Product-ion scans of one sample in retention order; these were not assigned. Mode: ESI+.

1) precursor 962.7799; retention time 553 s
962.7769[100]
927.7434[81]
601.5186[57]
625.5179[10]
645.4897[7]
623.5041[6]
945.7458[6]
647.5016[5]
627.5323[5]
309.2207[5]

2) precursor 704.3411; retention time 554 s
369.3492[100]
640.6263[83]
360.3497[44]
319.2261[34]
687.5573[30]
687.5848[23]
370.3542[15]
301.2138[14]
383.3355[12]
259.2596[11]

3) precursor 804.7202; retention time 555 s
116.1442[100]
369.3510[67]
358.1509[14]
102.1292[13]
243.2100[11]
116.1045[9]
203.1759[9]
259.2433[8]
287.2646[6]
273.2593[5]

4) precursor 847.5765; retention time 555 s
787.5523[100]
359.1892[33]
830.7236[11]
341.1815[10]
574.4909[6]
369.3531[4]
377.2003[4]
847.5703[3]
419.2150[2]
552.5100[2]

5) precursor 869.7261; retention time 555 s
869.7184[100]
613.4796[23]
589.4838[18]
575.5014[17]
277.2162[6]
587.4686[4]
711.5690[3]
615.4969[3]
782.5718[3]
577.5203[3]

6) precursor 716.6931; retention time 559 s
716.6915[100]
59.0632[21]
369.3537[7]
699.5789[6]
383.3694[5]
381.3540[3]
370.3523[2]
699.5387[1]
367.3266[1]
371.3555[1]

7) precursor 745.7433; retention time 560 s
745.7411[100]
88.1135[83]
384.3705[23]
383.3670[22]
710.5900[8]
59.0638[5]
687.5661[4]
369.3531[2]
327.2326[2]

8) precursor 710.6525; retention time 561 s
675.6028[100]
710.6438[99]
369.3521[50]
370.3564[32]
371.3601[31]
304.2352[24]
372.3751[22]
303.2292[17]
341.2098[16]
305.2410[14]

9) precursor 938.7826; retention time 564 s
577.5179[100]
903.7415[81]
938.7758[65]
647.5020[12]
921.7478[9]
621.4861[9]
309.2213[8]
575.5030[6]
603.5332[4]
291.2106[3]

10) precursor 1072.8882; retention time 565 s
1072.8746[100]
369.3513[78]
665.5775[35]
664.5726[34]
647.5744[30]
367.3366[27]
370.3537[24]
682.6088[22]
295.2275[17]
296.2292[13]

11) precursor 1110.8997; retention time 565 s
383.3666[100]
685.5937[72]
1110.9039[49]
720.6287[46]
381.3512[11]
391.2842[10]
303.2303[7]
725.3632[3]
707.3491[3]
369.3551[3]

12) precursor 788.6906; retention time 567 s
788.6857[100]
102.1288[22]
491.4095[7]
601.5202[4]
489.3937[3]
184.0744[3]
575.5071[2]
599.5064[2]
515.4047[2]
771.6405[1]

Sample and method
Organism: Rattus norvegicus
Treatment: ad libitum feeding
Method: reversed phase LC-QTOF
Time: 52 weeks of diet
Material: plasma
Genotype: high capacity runner
Feeding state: Fed
Dataset: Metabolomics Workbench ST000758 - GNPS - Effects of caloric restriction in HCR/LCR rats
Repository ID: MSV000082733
